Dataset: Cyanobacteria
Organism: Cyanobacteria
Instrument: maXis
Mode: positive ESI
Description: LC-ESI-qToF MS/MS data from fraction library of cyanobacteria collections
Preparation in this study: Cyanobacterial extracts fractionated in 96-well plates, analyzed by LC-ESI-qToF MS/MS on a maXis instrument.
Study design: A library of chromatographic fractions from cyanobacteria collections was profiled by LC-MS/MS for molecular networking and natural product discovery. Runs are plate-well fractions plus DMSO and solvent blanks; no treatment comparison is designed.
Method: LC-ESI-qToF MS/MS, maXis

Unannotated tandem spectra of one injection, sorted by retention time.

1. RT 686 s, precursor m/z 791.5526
[470.279, 112];
[495.292, 215];
[496.288, 112];
[720.608, 105];
[723.501, 1000];
[724.507, 442];
[725.505, 197];
[745.481, 102];
[789.613, 204];
[791.558, 107]

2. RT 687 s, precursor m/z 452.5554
[117.965, 1000];
[187.036, 709];
[197.882, 677];
[261.113, 709];
[270.319, 693];
[285.036, 645];
[297.135, 725];
[385.163, 629];
[388.066, 742];
[450.345, 677]

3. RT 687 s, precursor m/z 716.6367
[226.945, 769];
[285.241, 758];
[313.264, 727];
[362.925, 779];
[418.385, 568];
[452.515, 527];
[650.431, 1000];
[651.442, 674];
[713.518, 600];
[714.546, 674]

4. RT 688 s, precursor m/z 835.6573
[226.950, 1000];
[430.907, 260];
[466.533, 632];
[566.888, 423];
[634.896, 512];
[702.873, 302];
[831.585, 293];
[831.633, 298];
[832.593, 647];
[833.614, 377]

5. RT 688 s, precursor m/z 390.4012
[222.945, 940];
[315.158, 1000];
[322.238, 800];
[332.227, 880];
[347.182, 720];
[388.246, 901]

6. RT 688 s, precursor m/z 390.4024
[88.014, 804];
[149.843, 902];
[152.198, 902];
[184.890, 922];
[221.116, 1000];
[257.151, 823];
[297.008, 823];
[320.868, 863];
[365.169, 843];
[383.209, 1000]

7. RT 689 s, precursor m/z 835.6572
[226.952, 1000];
[362.927, 361];
[466.534, 551];
[467.547, 375];
[507.206, 370];
[566.888, 648];
[583.240, 357];
[702.873, 414];
[749.502, 366];
[832.619, 467]

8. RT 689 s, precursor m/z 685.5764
[146.125, 315];
[218.134, 329];
[219.132, 409];
[261.084, 342];
[330.231, 349];
[404.276, 329];
[407.298, 356];
[547.284, 463];
[555.498, 322];
[683.434, 1000]

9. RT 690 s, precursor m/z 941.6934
[226.949, 298];
[430.911, 167];
[541.337, 162];
[659.351, 201];
[660.319, 150];
[703.869, 167];
[831.588, 150];
[937.721, 224];
[939.599, 1000];
[939.799, 201]

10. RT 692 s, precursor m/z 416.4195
[169.116, 522];
[219.035, 768];
[248.937, 522];
[333.065, 710];
[384.702, 826];
[413.281, 565];
[413.332, 507];
[414.287, 1000]

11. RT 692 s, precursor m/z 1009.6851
[226.950, 340];
[430.911, 134];
[637.414, 114];
[702.873, 126];
[755.445, 188];
[770.846, 110];
[941.612, 1000];
[942.626, 528];
[943.620, 308];
[1006.724, 126]

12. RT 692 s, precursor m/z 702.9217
[158.962, 427];
[226.951, 1000];
[362.925, 228];
[430.915, 553];
[565.334, 129];
[698.474, 178];
[698.984, 431];
[699.492, 314];
[700.591, 158];
[701.421, 196]

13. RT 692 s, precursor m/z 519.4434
[122.096, 438];
[241.107, 598];
[270.317, 678];
[277.141, 438];
[295.348, 473];
[385.202, 438];
[417.953, 429];
[488.330, 411];
[498.101, 482];
[517.360, 1000]

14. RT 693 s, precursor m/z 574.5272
[226.952, 578];
[251.124, 626];
[332.222, 566];
[393.103, 626];
[428.428, 662];
[540.346, 927];
[554.488, 554];
[571.404, 638];
[571.441, 1000];
[572.536, 856]

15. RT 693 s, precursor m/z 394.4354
[112.079, 392];
[121.104, 534];
[128.100, 392];
[130.157, 392];
[157.077, 400];
[177.074, 367];
[226.953, 1000];
[240.224, 358];
[352.358, 400];
[382.780, 392]

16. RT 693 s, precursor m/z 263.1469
[147.096, 54];
[159.091, 66];
[180.992, 55];
[261.130, 1000]

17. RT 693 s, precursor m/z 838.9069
[158.961, 335];
[226.950, 1000];
[337.195, 373];
[362.934, 340];
[566.888, 538];
[702.858, 453];
[804.025, 278];
[835.587, 387];
[836.451, 392];
[836.599, 552]

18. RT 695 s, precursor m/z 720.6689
[243.942, 182];
[447.892, 468];
[499.367, 224];
[533.273, 195];
[632.645, 195];
[637.831, 175];
[717.710, 211];
[717.801, 185];
[717.980, 179];
[718.819, 1000]

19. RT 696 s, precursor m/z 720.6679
[226.951, 250];
[266.121, 172];
[285.255, 199];
[466.545, 253];
[647.927, 186];
[685.441, 622];
[716.571, 179];
[717.565, 355];
[718.600, 203];
[718.815, 1000]

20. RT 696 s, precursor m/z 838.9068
[226.951, 1000];
[227.956, 266];
[294.941, 408];
[362.930, 404];
[430.915, 251];
[566.884, 335];
[702.859, 495];
[770.845, 320];
[835.586, 448];
[836.614, 235]

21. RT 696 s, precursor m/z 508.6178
[158.961, 567];
[226.954, 1000];
[256.262, 989];
[284.281, 534];
[371.164, 889];
[439.143, 656];
[440.159, 645];
[450.506, 567];
[489.407, 722];
[506.532, 800]

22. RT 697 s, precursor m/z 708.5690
[226.949, 138];
[439.201, 231];
[440.207, 111];
[495.263, 1000];
[496.270, 477];
[551.329, 749];
[552.332, 213];
[607.392, 183];
[663.454, 766];
[664.459, 272]

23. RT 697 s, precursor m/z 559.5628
[233.125, 397];
[249.163, 422];
[335.094, 345];
[379.940, 483];
[420.887, 362];
[456.136, 345];
[493.125, 388];
[555.882, 345];
[557.328, 353];
[557.495, 1000]

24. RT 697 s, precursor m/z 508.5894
[226.952, 1000];
[236.908, 491];
[257.265, 796];
[284.292, 546];
[439.149, 528];
[440.161, 500];
[442.868, 445];
[459.218, 454];
[505.326, 611];
[506.579, 667]

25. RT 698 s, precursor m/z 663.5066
[158.965, 374];
[226.949, 569];
[362.924, 768];
[439.202, 1000];
[440.208, 552];
[495.265, 880];
[551.323, 386];
[552.329, 398];
[607.394, 706];
[608.391, 486]

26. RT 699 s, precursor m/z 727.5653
[685.436, 1000];
[686.439, 442];
[687.442, 102]

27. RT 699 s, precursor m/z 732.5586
[226.950, 316];
[362.929, 138];
[686.436, 181];
[687.442, 1000];
[688.446, 627];
[689.446, 151];
[698.478, 123];
[698.978, 117];
[728.503, 180];
[728.999, 145]

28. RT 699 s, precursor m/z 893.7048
[226.951, 1000];
[229.065, 364];
[229.141, 278];
[229.273, 404];
[235.129, 667];
[237.027, 248];
[556.844, 258];
[685.436, 742];
[690.434, 252];
[817.061, 252]

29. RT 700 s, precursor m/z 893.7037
[97.099, 257];
[158.965, 386];
[226.951, 923];
[230.154, 252];
[234.778, 257];
[235.132, 1000];
[430.907, 295];
[513.770, 262];
[685.232, 281];
[685.439, 300]

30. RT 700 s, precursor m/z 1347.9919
[498.905, 67];
[566.891, 60];
[685.435, 1000];
[686.441, 375];
[687.442, 105];
[697.396, 60];
[726.458, 62];
[1017.288, 52];
[1240.066, 64];
[1264.090, 53]

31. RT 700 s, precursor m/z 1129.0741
[226.950, 89];
[240.243, 42];
[430.927, 51];
[466.535, 1000];
[467.535, 444];
[468.540, 147];
[469.555, 57];
[498.898, 45];
[685.438, 43];
[1125.775, 48]

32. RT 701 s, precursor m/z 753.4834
[430.922, 66];
[685.439, 1000];
[686.439, 266];
[709.378, 148];
[710.383, 92];
[711.383, 174];
[712.371, 154];
[749.507, 260];
[750.519, 161];
[751.523, 93]

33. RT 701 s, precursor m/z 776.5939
[116.109, 519];
[118.122, 756];
[493.270, 626];
[495.292, 504];
[753.834, 450];
[773.553, 893];
[773.659, 450];
[774.565, 1000];
[774.879, 664];
[775.064, 466]

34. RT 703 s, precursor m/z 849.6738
[189.136, 472];
[190.146, 292];
[226.952, 1000];
[362.923, 640];
[430.928, 298];
[685.446, 343];
[846.602, 326];
[846.724, 427];
[847.625, 404];
[847.685, 309]

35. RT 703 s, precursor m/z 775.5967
[226.952, 493];
[430.909, 546];
[498.316, 508];
[499.358, 408];
[591.379, 423];
[591.868, 423];
[637.405, 738];
[772.510, 446];
[772.868, 554];
[773.556, 1000]

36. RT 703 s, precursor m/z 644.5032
[158.968, 429];
[226.953, 625];
[272.095, 429];
[494.812, 465];
[573.315, 411];
[589.450, 420];
[604.424, 420];
[623.405, 429];
[642.412, 1000];
[642.924, 429]

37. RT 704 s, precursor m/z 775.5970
[185.044, 166];
[226.956, 161];
[239.239, 147];
[313.274, 147];
[497.308, 1000];
[498.314, 289];
[519.292, 349];
[520.292, 223];
[772.865, 160];
[773.559, 232]

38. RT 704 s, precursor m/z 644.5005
[158.966, 490];
[226.954, 476];
[371.158, 456];
[494.310, 857];
[494.814, 619];
[611.418, 531];
[640.936, 599];
[641.458, 1000];
[642.419, 714];
[642.480, 680]

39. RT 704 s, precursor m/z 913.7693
[249.156, 220];
[430.923, 164];
[519.291, 161];
[579.255, 169];
[775.532, 1000];
[776.530, 564];
[777.544, 299];
[909.628, 227];
[910.654, 222];
[911.670, 420]

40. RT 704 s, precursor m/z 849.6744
[198.978, 469];
[226.949, 937];
[333.152, 525];
[371.159, 481];
[685.438, 419];
[718.591, 1000];
[777.529, 569];
[807.652, 381];
[846.652, 438];
[847.627, 544]

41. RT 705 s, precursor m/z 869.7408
[113.095, 377];
[226.952, 631];
[301.172, 408];
[566.893, 392];
[833.673, 454];
[865.555, 431];
[866.623, 554];
[867.586, 808];
[867.638, 1000];
[867.783, 439]

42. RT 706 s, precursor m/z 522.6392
[252.276, 797];
[252.879, 608];
[270.314, 1000];
[287.133, 703];
[330.835, 716];
[388.850, 959];
[427.259, 649];
[485.383, 595];
[519.912, 743];
[520.586, 946]

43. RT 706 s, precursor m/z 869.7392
[203.128, 410];
[226.950, 791];
[227.205, 381];
[237.183, 433];
[466.534, 351];
[566.883, 508];
[811.768, 366];
[866.568, 500];
[866.699, 560];
[867.654, 1000]

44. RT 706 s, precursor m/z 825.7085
[146.119, 517];
[147.122, 306];
[200.964, 289];
[548.443, 289];
[580.349, 289];
[621.426, 317];
[625.301, 306];
[821.599, 300];
[823.528, 1000];
[823.603, 500]

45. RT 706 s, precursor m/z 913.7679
[497.310, 151];
[498.321, 74];
[519.291, 105];
[519.347, 69];
[775.531, 1000];
[776.534, 522];
[777.536, 262];
[909.664, 74];
[911.630, 78];
[911.686, 69]

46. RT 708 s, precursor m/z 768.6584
[158.970, 281];
[226.952, 1000];
[362.927, 473];
[430.910, 438];
[498.898, 674];
[566.885, 286];
[634.876, 288];
[702.871, 190];
[765.623, 227];
[766.617, 197]

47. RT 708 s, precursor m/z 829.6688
[226.949, 773];
[242.930, 181];
[352.902, 199];
[493.257, 181];
[600.232, 231];
[799.039, 188];
[825.648, 688];
[826.646, 1000];
[827.642, 316];
[827.713, 202]

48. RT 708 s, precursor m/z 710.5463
[226.952, 379];
[475.048, 236];
[495.270, 545];
[551.331, 260];
[607.392, 354];
[663.446, 219];
[664.452, 299];
[706.965, 250];
[708.505, 1000];
[708.973, 201]

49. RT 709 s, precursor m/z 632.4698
[158.963, 292];
[226.949, 1000];
[362.923, 545];
[430.914, 407];
[482.535, 138];
[498.897, 468];
[566.890, 165];
[629.484, 165];
[630.449, 247];
[630.468, 140]

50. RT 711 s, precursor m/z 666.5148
[158.962, 324];
[226.953, 1000];
[283.262, 212];
[294.934, 261];
[362.937, 366];
[388.199, 296];
[430.914, 335];
[601.194, 282];
[663.738, 258];
[664.448, 460]

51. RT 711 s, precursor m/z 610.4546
[282.316, 721];
[283.164, 570];
[329.710, 666];
[336.947, 602];
[470.290, 957];
[508.539, 602];
[521.586, 710];
[576.900, 623];
[608.405, 570];
[608.675, 1000]

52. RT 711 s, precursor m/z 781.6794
[174.086, 388];
[198.975, 366];
[226.952, 1000];
[227.952, 396];
[422.276, 426];
[430.911, 478];
[479.879, 381];
[508.156, 426];
[611.916, 418];
[779.591, 627]

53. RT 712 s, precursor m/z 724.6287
[158.963, 76];
[226.946, 77];
[595.374, 65];
[685.434, 1000];
[686.438, 519];
[687.438, 144];
[688.470, 102];
[703.439, 108];
[721.462, 95];
[722.597, 63]

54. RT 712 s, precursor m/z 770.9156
[158.963, 301];
[226.952, 1000];
[430.917, 746];
[497.305, 175];
[498.900, 615];
[566.890, 315];
[700.496, 145];
[702.854, 158];
[767.721, 161];
[768.596, 450]

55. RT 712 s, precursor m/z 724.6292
[227.962, 64];
[468.544, 91];
[592.822, 78];
[655.328, 67];
[685.434, 1000];
[686.440, 573];
[687.445, 126];
[721.472, 68];
[721.604, 66];
[722.477, 88]

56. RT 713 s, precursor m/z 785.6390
[226.953, 1000];
[257.176, 441];
[362.924, 476];
[647.917, 347];
[685.440, 406];
[719.595, 412];
[720.613, 347];
[781.625, 871];
[782.617, 841];
[783.705, 582]

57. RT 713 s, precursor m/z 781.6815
[118.120, 692];
[199.093, 510];
[226.952, 885];
[277.143, 548];
[323.192, 491];
[644.429, 558];
[698.610, 519];
[779.505, 1000];
[779.539, 500];
[779.613, 529]

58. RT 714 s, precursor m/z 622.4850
[226.953, 735];
[247.820, 699];
[282.313, 711];
[352.897, 675];
[362.926, 880];
[433.670, 675];
[455.184, 831];
[520.579, 940];
[525.368, 1000];
[620.494, 747]

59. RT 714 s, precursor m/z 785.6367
[158.961, 519];
[226.951, 1000];
[648.438, 329];
[685.448, 300];
[718.596, 410];
[781.534, 295];
[781.617, 309];
[782.608, 467];
[782.782, 286];
[783.582, 309]

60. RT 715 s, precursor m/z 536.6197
[236.237, 453];
[329.172, 519];
[330.252, 500];
[471.793, 1000];
[480.150, 462];
[533.540, 783];
[533.844, 556];
[534.432, 519];
[534.495, 670];
[534.592, 471]

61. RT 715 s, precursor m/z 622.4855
[311.293, 419];
[326.312, 337];
[362.928, 372];
[456.339, 459];
[543.386, 389];
[588.383, 471];
[619.424, 878];
[619.955, 389];
[620.434, 1000];
[620.496, 564]

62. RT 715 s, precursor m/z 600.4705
[158.964, 818];
[226.950, 769];
[294.943, 827];
[362.923, 1000];
[430.909, 702];
[499.359, 750];
[558.554, 615];
[597.457, 750];
[597.471, 846];
[598.562, 654]

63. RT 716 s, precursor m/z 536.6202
[254.285, 964];
[263.120, 389];
[270.328, 495];
[282.278, 434];
[284.296, 1000];
[336.947, 451];
[340.360, 487];
[522.880, 416];
[533.352, 478];
[534.372, 495]

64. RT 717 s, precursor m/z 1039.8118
[226.952, 1000];
[294.934, 434];
[362.927, 800];
[375.188, 269];
[430.910, 588];
[508.532, 285];
[530.529, 450];
[770.859, 285];
[906.832, 473];
[1037.698, 273]

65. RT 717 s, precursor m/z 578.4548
[254.287, 408];
[282.313, 344];
[499.364, 1000];
[500.372, 330];
[536.578, 621];
[549.007, 315];
[575.387, 403];
[575.429, 315];
[576.386, 612];
[576.416, 418]

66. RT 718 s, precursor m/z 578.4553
[254.279, 327];
[277.196, 327];
[294.326, 369];
[407.808, 339];
[499.361, 409];
[525.372, 977];
[536.581, 1000];
[543.709, 304];
[576.492, 690];
[576.721, 351]

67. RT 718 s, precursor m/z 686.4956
[107.972, 146];
[431.241, 154];
[536.430, 154];
[645.452, 202];
[651.421, 171];
[668.957, 152];
[682.548, 1000];
[683.434, 362];
[683.545, 368];
[686.500, 197]

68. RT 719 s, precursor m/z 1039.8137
[226.950, 1000];
[362.928, 406];
[430.914, 512];
[498.899, 406];
[645.447, 279];
[770.856, 455];
[837.463, 344];
[838.481, 238];
[906.827, 426];
[1037.634, 254]

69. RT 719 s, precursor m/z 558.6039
[216.923, 87];
[226.948, 66];
[251.127, 57];
[484.813, 55];
[499.357, 68];
[525.372, 76];
[555.556, 70];
[556.397, 1000];
[556.492, 65];
[556.896, 491]

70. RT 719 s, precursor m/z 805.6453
[146.119, 892];
[226.951, 1000];
[270.325, 344];
[430.910, 559];
[566.894, 374];
[609.275, 605];
[610.275, 482];
[611.283, 574];
[803.579, 323];
[803.611, 333]

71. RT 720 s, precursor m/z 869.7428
[158.964, 163];
[226.955, 291];
[362.925, 116];
[566.888, 104];
[569.403, 1000];
[570.408, 356];
[571.411, 87];
[865.608, 97];
[867.465, 90];
[867.653, 600]

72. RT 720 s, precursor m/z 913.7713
[158.965, 417];
[226.957, 384];
[579.261, 417];
[607.241, 347];
[613.430, 1000];
[614.429, 727];
[645.442, 491];
[775.536, 634];
[909.666, 347];
[911.667, 713]

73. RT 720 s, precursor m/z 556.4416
[481.344, 604];
[499.368, 1000];
[508.544, 637];
[525.382, 630];
[553.614, 487];
[553.873, 591];
[554.342, 676];
[554.379, 565];
[554.429, 546];
[554.563, 448]

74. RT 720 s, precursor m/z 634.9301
[158.962, 1000];
[226.951, 805];
[362.926, 323];
[395.183, 172];
[430.916, 525];
[482.524, 227];
[498.903, 216];
[569.314, 186];
[632.422, 179];
[633.422, 312]

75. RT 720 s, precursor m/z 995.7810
[158.966, 454];
[226.951, 1000];
[362.927, 967];
[407.238, 496];
[447.909, 446];
[466.537, 479];
[685.427, 546];
[787.852, 605];
[991.755, 597];
[993.749, 546]

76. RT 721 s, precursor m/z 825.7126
[195.005, 51];
[226.951, 100];
[525.379, 1000];
[526.379, 204];
[821.542, 41];
[823.566, 67];
[823.630, 228];
[823.761, 42]

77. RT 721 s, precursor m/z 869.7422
[226.953, 215];
[430.915, 232];
[566.891, 88];
[569.406, 1000];
[570.411, 337];
[737.514, 148];
[838.530, 95];
[865.612, 105];
[866.619, 131];
[867.650, 308]

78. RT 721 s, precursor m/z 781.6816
[226.956, 61];
[481.349, 1000];
[482.353, 370];
[483.356, 97];
[498.909, 62];
[779.518, 57];
[779.601, 312]

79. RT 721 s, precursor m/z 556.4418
[218.923, 524];
[226.949, 685];
[455.332, 726];
[499.365, 548];
[508.541, 1000];
[525.374, 863];
[552.837, 670];
[553.379, 1000];
[553.889, 734];
[554.374, 871]

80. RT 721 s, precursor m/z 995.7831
[158.969, 408];
[226.949, 1000];
[284.271, 850];
[663.836, 442];
[761.869, 408];
[854.579, 467];
[902.879, 433];
[923.842, 442];
[991.679, 842];
[992.844, 691]

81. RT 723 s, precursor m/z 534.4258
[282.318, 312];
[362.927, 414];
[499.362, 479];
[525.372, 391];
[531.538, 456];
[532.353, 344];
[532.394, 335];
[532.490, 1000];
[532.539, 321];
[532.862, 428]

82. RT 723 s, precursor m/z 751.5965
[226.952, 326];
[275.132, 237];
[466.535, 1000];
[709.379, 933];
[710.389, 362];
[711.383, 518];
[747.858, 263];
[748.579, 277];
[749.533, 504];
[749.544, 522]

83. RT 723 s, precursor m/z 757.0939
[226.952, 479];
[362.925, 333];
[597.530, 315];
[685.427, 655];
[745.469, 352];
[753.545, 1000];
[754.053, 327];
[754.548, 818];
[755.006, 370];
[755.556, 491]

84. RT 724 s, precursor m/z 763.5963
[226.949, 866];
[235.110, 396];
[312.253, 478];
[430.925, 627];
[495.288, 963];
[509.315, 963];
[510.297, 664];
[702.868, 485];
[760.596, 508];
[761.557, 1000]

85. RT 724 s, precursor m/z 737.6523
[130.119, 139];
[158.966, 188];
[226.954, 508];
[430.914, 195];
[437.325, 1000];
[438.329, 498];
[494.575, 151];
[734.571, 178];
[735.488, 163];
[735.532, 185]

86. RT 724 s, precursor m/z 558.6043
[216.924, 680];
[226.951, 860];
[287.160, 375];
[352.901, 562];
[456.335, 359];
[490.843, 367];
[524.373, 375];
[555.844, 446];
[556.385, 1000];
[556.899, 969]

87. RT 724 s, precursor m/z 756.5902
[226.952, 244];
[311.250, 227];
[352.896, 244];
[685.439, 372];
[686.433, 248];
[748.493, 227];
[752.533, 620];
[753.482, 269];
[753.542, 1000];
[754.546, 669]

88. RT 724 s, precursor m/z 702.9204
[158.963, 297];
[226.950, 859];
[362.928, 277];
[430.912, 1000];
[466.536, 137];
[498.902, 189];
[547.338, 159];
[566.888, 380];
[698.990, 171];
[701.398, 171]

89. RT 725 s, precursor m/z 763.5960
[158.963, 347];
[216.922, 275];
[226.948, 765];
[466.533, 367];
[495.286, 522];
[509.307, 1000];
[510.311, 275];
[614.384, 247];
[727.999, 255];
[761.557, 841]

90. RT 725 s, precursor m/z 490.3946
[157.027, 826];
[200.958, 913];
[218.913, 652];
[270.316, 754];
[277.189, 638];
[452.399, 682];
[455.333, 928];
[457.101, 710];
[481.349, 1000];
[487.374, 754]

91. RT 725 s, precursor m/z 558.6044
[226.958, 782];
[284.908, 382];
[298.302, 491];
[352.922, 455];
[485.492, 391];
[491.359, 536];
[555.333, 400];
[556.395, 855];
[556.518, 609];
[556.900, 1000]

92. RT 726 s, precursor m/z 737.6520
[226.953, 564];
[362.923, 280];
[430.915, 500];
[437.325, 642];
[455.333, 1000];
[672.451, 188];
[734.523, 209];
[734.624, 291];
[735.489, 383];
[735.623, 319]

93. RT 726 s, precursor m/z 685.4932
[226.953, 1000];
[305.212, 250];
[618.411, 272];
[681.549, 324];
[682.470, 272];
[682.557, 224];
[682.676, 263];
[683.433, 504];
[683.561, 232];
[683.659, 246]

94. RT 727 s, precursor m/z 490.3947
[226.951, 974];
[352.902, 880];
[362.921, 613];
[431.320, 733];
[455.326, 947];
[471.823, 640];
[474.325, 560];
[488.509, 1000];
[488.764, 654];
[488.837, 694]

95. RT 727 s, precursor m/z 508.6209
[226.956, 587];
[256.259, 526];
[343.130, 464];
[371.166, 1000];
[435.230, 546];
[440.152, 886];
[453.005, 474];
[494.359, 474];
[506.573, 587];
[506.847, 598]

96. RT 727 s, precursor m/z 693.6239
[158.961, 388];
[170.963, 277];
[226.950, 374];
[352.900, 359];
[411.307, 578];
[495.273, 301];
[690.785, 689];
[691.463, 868];
[691.514, 330];
[691.785, 1000]

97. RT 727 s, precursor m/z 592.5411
[123.038, 575];
[171.059, 519];
[218.920, 500];
[226.968, 604];
[254.290, 613];
[283.211, 538];
[311.291, 481];
[436.497, 481];
[589.443, 585];
[590.621, 1000]

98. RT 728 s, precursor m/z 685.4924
[226.946, 835];
[345.201, 595];
[403.251, 620];
[404.244, 684];
[423.328, 607];
[574.951, 607];
[620.557, 569];
[681.554, 1000];
[682.540, 607];
[683.434, 708]

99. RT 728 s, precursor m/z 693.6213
[158.963, 163];
[226.949, 107];
[254.297, 96];
[311.288, 95];
[393.297, 104];
[411.307, 1000];
[412.309, 230];
[690.468, 94];
[690.787, 165];
[691.464, 127]

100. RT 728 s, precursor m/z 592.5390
[148.002, 602];
[226.953, 699];
[309.276, 570];
[538.585, 1000];
[555.386, 764];
[557.409, 559];
[589.386, 785];
[589.423, 656];
[589.556, 645];
[590.394, 742]

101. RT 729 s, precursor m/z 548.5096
[188.982, 173];
[254.205, 147];
[270.241, 1000];
[271.246, 279];
[272.243, 208];
[298.271, 331];
[326.309, 361];
[327.304, 302];
[545.371, 150];
[546.437, 158]

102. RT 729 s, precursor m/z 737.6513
[226.951, 56];
[455.334, 1000];
[456.337, 292];
[457.342, 55];
[735.491, 61]

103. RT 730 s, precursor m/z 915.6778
[226.953, 178];
[313.276, 84];
[579.255, 90];
[659.359, 227];
[660.353, 91];
[661.361, 90];
[779.564, 102];
[911.577, 90];
[912.666, 109];
[913.699, 1000]

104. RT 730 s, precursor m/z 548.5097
[133.089, 118];
[226.220, 126];
[270.242, 1000];
[271.247, 168];
[298.277, 231];
[326.306, 148];
[327.302, 277];
[520.581, 120];
[545.387, 139];
[546.397, 166]

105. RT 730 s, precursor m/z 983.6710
[226.952, 188];
[430.909, 164];
[915.602, 676];
[916.605, 271];
[917.604, 160];
[978.695, 344];
[978.786, 148];
[979.697, 1000];
[980.691, 269];
[981.702, 176]

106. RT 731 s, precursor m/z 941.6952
[226.950, 1000];
[352.896, 339];
[430.915, 422];
[634.878, 242];
[659.361, 366];
[685.372, 302];
[686.371, 347];
[702.882, 444];
[937.654, 407];
[939.623, 351]

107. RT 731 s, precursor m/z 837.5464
[226.951, 1000];
[227.951, 242];
[362.924, 343];
[430.912, 291];
[498.907, 327];
[566.888, 310];
[581.235, 287];
[583.247, 609];
[702.867, 251];
[770.850, 353]

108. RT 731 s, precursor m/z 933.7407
[221.077, 426];
[226.952, 853];
[383.150, 418];
[555.418, 434];
[865.526, 402];
[867.612, 475];
[871.173, 418];
[929.727, 418];
[930.675, 738];
[931.645, 1000]

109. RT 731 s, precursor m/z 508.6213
[158.961, 655];
[225.128, 529];
[256.260, 713];
[257.266, 586];
[301.214, 621];
[371.163, 886];
[372.166, 495];
[439.162, 1000];
[464.517, 655];
[500.163, 541]

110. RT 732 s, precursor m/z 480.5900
[78.104, 441];
[100.076, 559];
[173.997, 419];
[242.292, 538];
[243.119, 462];
[254.287, 505];
[308.912, 484];
[468.966, 548];
[478.011, 484];
[478.540, 1000]

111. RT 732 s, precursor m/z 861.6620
[156.071, 341];
[226.947, 347];
[288.990, 347];
[336.965, 407];
[582.225, 323];
[582.278, 503];
[583.286, 1000];
[584.288, 587];
[725.517, 359];
[828.728, 443]

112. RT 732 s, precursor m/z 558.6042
[224.198, 847];
[226.956, 943];
[339.249, 904];
[422.064, 827];
[480.848, 789];
[492.401, 789];
[493.126, 923];
[555.882, 866];
[556.389, 1000];
[556.887, 808]

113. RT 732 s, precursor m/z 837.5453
[158.964, 327];
[226.951, 1000];
[362.925, 229];
[430.916, 198];
[498.902, 220];
[566.890, 447];
[581.245, 257];
[583.252, 515];
[584.258, 145];
[634.883, 188]

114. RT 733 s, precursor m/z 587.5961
[226.947, 470];
[362.925, 615];
[366.886, 530];
[396.738, 615];
[523.208, 554];
[551.313, 530];
[555.376, 554];
[585.532, 904];
[585.611, 602];
[585.904, 1000]

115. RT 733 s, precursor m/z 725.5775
[203.054, 78];
[469.277, 200];
[470.284, 131];
[497.315, 191];
[498.314, 84];
[548.536, 87];
[685.435, 1000];
[686.435, 974];
[687.439, 232];
[722.599, 103]

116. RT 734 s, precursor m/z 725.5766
[226.949, 91];
[243.088, 87];
[313.273, 87];
[469.278, 352];
[497.305, 278];
[498.315, 184];
[685.432, 1000];
[686.440, 461];
[687.445, 158];
[721.560, 109]

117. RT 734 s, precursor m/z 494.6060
[158.962, 162];
[226.950, 1000];
[227.959, 155];
[242.281, 304];
[350.873, 155];
[362.928, 291];
[365.161, 162];
[456.323, 165];
[491.417, 155];
[492.547, 419]

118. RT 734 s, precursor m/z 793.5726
[226.949, 218];
[285.242, 131];
[301.203, 86];
[469.278, 145];
[725.515, 1000];
[726.521, 588];
[727.523, 167];
[739.181, 87];
[740.719, 80];
[791.580, 87]
